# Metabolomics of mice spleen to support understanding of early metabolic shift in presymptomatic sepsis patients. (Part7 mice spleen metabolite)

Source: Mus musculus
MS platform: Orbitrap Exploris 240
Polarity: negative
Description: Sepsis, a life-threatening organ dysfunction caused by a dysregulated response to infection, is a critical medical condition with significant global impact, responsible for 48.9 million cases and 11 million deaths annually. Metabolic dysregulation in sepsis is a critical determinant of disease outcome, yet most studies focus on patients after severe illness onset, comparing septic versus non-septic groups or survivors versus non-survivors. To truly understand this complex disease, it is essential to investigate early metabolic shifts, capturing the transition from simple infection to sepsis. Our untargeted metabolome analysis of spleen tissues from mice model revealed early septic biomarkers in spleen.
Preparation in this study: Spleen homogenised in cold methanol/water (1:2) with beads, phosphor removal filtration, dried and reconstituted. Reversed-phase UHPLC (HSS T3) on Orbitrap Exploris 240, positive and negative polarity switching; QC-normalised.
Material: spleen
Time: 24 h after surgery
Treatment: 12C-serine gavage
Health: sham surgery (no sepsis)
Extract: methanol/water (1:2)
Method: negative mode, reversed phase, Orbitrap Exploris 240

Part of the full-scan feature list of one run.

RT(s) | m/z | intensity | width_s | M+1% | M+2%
93 | 141.936 | 6.0e4 | 3 | - | -
93 | 201.071 | 5.4e4 | 4 | - | -
93 | 71.014 | 2.9e5 | 3 | - | -
93 | 102.949 | 2.8e5 | 6 | - | -
93 | 85.029 | 2.4e5 | 3 | - | -
93 | 236.005 | 2.1e5 | 3 | - | -
93 | 229.048 | 2.1e5 | 2 | - | -
93 | 210.983 | 2.0e5 | 3 | - | -
93 | 162.982 | 1.5e5 | 5 | - | -
93 | 219.015 | 1.3e5 | 3 | - | -
93 | 355.009 | 1.3e5 | 3 | - | -
93 | 331.948 | 1.1e5 | 3 | - | -
93 | 83.014 | 8.9e4 | 2 | - | -
93 | 250.003 | 8.5e4 | 3 | - | -
93 | 237.025 | 7.0e4 | 3 | - | -
93 | 317.008 | 6.3e4 | 3 | - | -
93 | 145.014 | 5.0e4 | 2 | - | -
93 | 101.024 | 4.8e4 | 4 | - | -
94 | 435.958 | 2.0e5 | 3 | - | -
94 | 471.935 | 1.5e5 | 3 | - | -
94 | 306.989 | 8.8e4 | 3 | - | -
94 | 417.948 | 6.7e4 | 2 | - | -
94 | 353.055 | 6.1e4 | 3 | - | -
94 | 272.934 | 6.0e4 | 3 | - | -
94 | 290.945 | 5.8e4 | 3 | - | -
94 | 473.932 | 4.8e4 | 2 | - | -
95 | 358.045 | 2.0e5 | 3 | - | -
95 | 279.908 | 2.0e5 | 5 | - | -
95 | 289.937 | 2.0e5 | 5 | - | -
95 | 325.913 | 1.8e5 | 5 | - | -
95 | 335.942 | 1.2e5 | 5 | 16 | -
95 | 281.905 | 6.1e4 | 7 | - | -
95 | 327.910 | 5.9e4 | 7 | - | -
95 | 351.861 | 4.2e4 | 3 | - | -
95 | 448.875 | 4.1e4 | 4 | - | -
95 | 297.874 | 3.8e4 | 5 | - | -
95 | 115.004 | 7.1e4 | 5 | - | -
95 | 319.879 | 5.2e4 | 7 | - | -
96 | 221.903 | 4.9e4 | 4 | - | -
96 | 125.018 | 3.7e4 | 4 | - | -
97 | 328.000 | 4.0e4 | 2 | - | -
98 | 329.008 | 5.8e4 | 4 | - | -
100 | 533.222 | 1.2e5 | 3 | - | -
100 | 100.934 | 1.2e5 | 5 | - | -
100 | 255.822 | 9.4e4 | 14 | - | -
100 | 219.845 | 1.8e5 | 14 | - | -
100 | 257.819 | 8.6e4 | 13 | - | -
101 | 189.871 | 1.2e5 | 11 | - | -
101 | 85.946 | 7.2e4 | 4 | - | -
101 | 119.908 | 5.1e4 | 5 | - | -
101 | 315.864 | 4.4e4 | 13 | - | -
102 | 102.949 | 2.5e5 | 7 | - | -
102 | 309.856 | 4.1e4 | 14 | - | -
103 | 146.046 | 5.7e4 | 4 | - | -
103 | 270.911 | 5.7e4 | 3 | - | -
103 | 453.787 | 5.1e4 | 11 | - | -
103 | 338.859 | 5.1e4 | 14 | - | -
103 | 280.940 | 4.4e4 | 3 | - | -
103 | 460.205 | 3.8e4 | 3 | - | -
103 | 463.793 | 5.2e4 | 11 | - | -
104 | 656.715 | 6.0e4 | 9 | 32 | 22
105 | 336.859 | 1.2e5 | 30 | 16 | -
105 | 307.856 | 1.2e5 | 31 | - | -
105 | 511.793 | 1.1e5 | 14 | - | -
105 | 465.787 | 1.0e5 | 28 | 30 | -
105 | 352.853 | 5.9e4 | 12 | - | -
105 | 207.976 | 5.7e4 | 29 | - | -
105 | 461.795 | 4.6e4 | 11 | 28 | -
105 | 159.869 | 4.1e4 | 8 | - | -
105 | 98.907 | 4.1e4 | 9 | - | -
105 | 102.949 | 2.7e5 | 12 | 3 | -
105 | 155.874 | 2.3e5 | 9 | - | -
105 | 201.136 | 2.0e5 | 4 | - | -
105 | 157.872 | 1.5e5 | 23 | - | -
105 | 180.900 | 1.4e5 | 29 | - | -
105 | 136.863 | 1.3e5 | 19 | - | -
105 | 344.866 | 7.9e4 | 19 | - | -
105 | 494.790 | 5.8e4 | 31 | - | -
105 | 326.830 | 4.4e4 | 8 | - | -
105 | 334.838 | 4.1e4 | 14 | - | -
105 | 496.790 | 4.0e4 | 14 | 33 | 99
105 | 210.884 | 3.6e4 | 9 | - | -
106 | 180.973 | 1.1e5 | 30 | - | -
106 | 185.093 | 8.0e4 | 3 | - | -
106 | 159.894 | 4.1e4 | 17 | - | -
107 | 161.850 | 2.0e5 | 11 | - | -
107 | 163.847 | 2.0e5 | 12 | - | -
107 | 163.941 | 1.9e5 | 28 | - | -
107 | 123.902 | 1.7e5 | 27 | - | -
107 | 199.899 | 1.7e5 | 12 | - | -
107 | 187.874 | 1.6e5 | 11 | - | -
107 | 209.834 | 1.6e5 | 12 | - | -
107 | 223.902 | 1.5e5 | 11 | - | -
107 | 101.941 | 1.5e5 | 27 | - | -
107 | 221.842 | 1.3e5 | 14 | - | -
107 | 238.875 | 1.3e5 | 11 | - | -
107 | 133.907 | 1.2e5 | 16 | - | -
107 | 213.873 | 1.1e5 | 11 | - | -
107 | 293.885 | 9.9e4 | 11 | - | -
107 | 275.919 | 9.2e4 | 11 | - | -
107 | 265.890 | 9.1e4 | 11 | - | -
107 | 248.904 | 8.8e4 | 11 | - | -
107 | 91.912 | 8.7e4 | 16 | - | -
107 | 375.037 | 8.6e4 | 3 | - | -
107 | 303.913 | 8.6e4 | 11 | - | -
107 | 144.923 | 8.3e4 | 29 | - | -
107 | 252.916 | 7.4e4 | 11 | - | -
107 | 242.887 | 7.4e4 | 10 | - | -
107 | 283.856 | 7.1e4 | 10 | - | -
107 | 228.846 | 7.0e4 | 12 | - | -
107 | 165.844 | 6.9e4 | 11 | - | -
107 | 220.909 | 6.2e4 | 11 | - | -
107 | 125.899 | 6.0e4 | 26 | - | -
107 | 210.879 | 5.6e4 | 11 | - | -
107 | 169.907 | 5.6e4 | 11 | - | -
107 | 365.008 | 5.1e4 | 3 | - | -
107 | 122.894 | 4.7e4 | 28 | - | -
107 | 330.040 | 4.4e4 | 3 | - | -
107 | 145.881 | 4.3e4 | 11 | - | -
107 | 171.879 | 3.9e4 | 10 | - | -
107 | 126.874 | 3.8e4 | 11 | - | -
108 | 179.936 | 1.4e5 | 29 | - | -
108 | 162.893 | 6.2e4 | 28 | - | -
108 | 128.878 | 7.5e4 | 8 | - | -
108 | 138.907 | 4.4e4 | 27 | - | -
108 | 200.933 | 4.2e4 | 51 | - | -
109 | 143.935 | 1.4e5 | 18 | - | -
109 | 251.115 | 1.0e5 | 2 | - | -
109 | 103.920 | 7.6e4 | 9 | - | -
109 | 158.908 | 7.2e4 | 10 | - | -
109 | 160.893 | 4.0e4 | 28 | - | -
110 | 419.933 | 2.9e5 | 3 | 19 | -
110 | 446.061 | 2.9e5 | 3 | - | -
110 | 328.982 | 2.5e5 | 3 | - | -
110 | 270.010 | 2.3e5 | 3 | - | -
110 | 240.937 | 1.5e5 | 3 | - | -
110 | 251.974 | 1.5e5 | 3 | - | -
110 | 307.000 | 1.2e5 | 3 | - | -
110 | 582.866 | 1.2e5 | 3 | 41 | -
110 | 226.996 | 1.1e5 | 3 | - | -
110 | 374.987 | 1.0e5 | 3 | - | -
110 | 252.962 | 1.0e5 | 3 | - | -
110 | 258.999 | 9.6e4 | 3 | - | -
110 | 318.953 | 9.6e4 | 4 | - | -
110 | 188.942 | 9.5e4 | 5 | - | -
110 | 242.934 | 9.4e4 | 3 | - | -
110 | 373.927 | 9.1e4 | 3 | - | -
110 | 273.972 | 8.2e4 | 3 | - | -
110 | 653.940 | 8.2e4 | 3 | - | -
110 | 213.918 | 7.0e4 | 4 | - | -
110 | 349.868 | 6.7e4 | 15 | - | -
110 | 378.930 | 6.3e4 | 3 | - | -
110 | 208.972 | 6.3e4 | 3 | - | -
110 | 173.009 | 6.2e4 | 3 | - | -
110 | 276.913 | 6.0e4 | 3 | - | -
110 | 229.937 | 5.9e4 | 6 | - | -
110 | 242.015 | 5.6e4 | 3 | - | -
110 | 284.992 | 5.5e4 | 3 | - | -
110 | 241.945 | 5.3e4 | 3 | - | -
110 | 232.041 | 5.2e4 | 3 | - | -
110 | 157.931 | 5.1e4 | 11 | - | -
110 | 407.932 | 5.0e4 | 3 | - | -
110 | 146.931 | 4.9e4 | 20 | - | -
110 | 87.925 | 4.7e4 | 12 | - | -
110 | 278.910 | 4.7e4 | 3 | - | -
110 | 277.984 | 4.4e4 | 3 | - | -
110 | 89.941 | 4.2e4 | 3 | - | -
110 | 185.947 | 4.2e4 | 5 | - | -
110 | 417.938 | 4.0e4 | 3 | - | -
110 | 228.994 | 4.0e4 | 3 | - | -
110 | 386.938 | 3.7e4 | 3 | - | -
110 | 299.919 | 4.3e4 | 12 | - | -
110 | 203.890 | 4.3e4 | 5 | - | -
111 | 276.139 | 2.1e5 | 3 | - | -
112 | 148.879 | 9.4e4 | 28 | - | -
112 | 182.897 | 4.8e4 | 28 | - | -
112 | 220.909 | 5.4e4 | 13 | - | -
112 | 275.880 | 4.0e4 | 14 | - | -
113 | 243.099 | 4.9e4 | 3 | - | -
114 | 348.859 | 2.2e5 | 30 | - | -
114 | 304.869 | 2.2e5 | 30 | - | -
114 | 239.903 | 1.6e5 | 28 | - | -
114 | 303.029 | 1.4e5 | 3 | - | -
114 | 291.992 | 1.4e5 | 3 | - | -
114 | 302.021 | 1.2e5 | 3 | - | -
114 | 331.962 | 7.1e4 | 3 | - | -
114 | 325.973 | 4.5e4 | 3 | - | -
114 | 405.985 | 4.2e4 | 2 | - | -
114 | 448.959 | 4.1e4 | 3 | - | -
114 | 415.184 | 4.1e4 | 4 | - | -
114 | 179.981 | 3.9e4 | 30 | - | -
114 | 173.093 | 2.0e5 | 3 | - | -
114 | 164.836 | 1.2e5 | 10 | - | -
114 | 305.029 | 1.0e5 | 3 | - | -
114 | 183.848 | 8.7e4 | 10 | - | -
114 | 293.000 | 8.2e4 | 3 | - | -
114 | 339.838 | 7.3e4 | 4 | - | -
114 | 350.975 | 5.2e4 | 3 | - | -
115 | 229.874 | 2.0e5 | 15 | - | -
115 | 126.881 | 1.5e5 | 14 | - | -
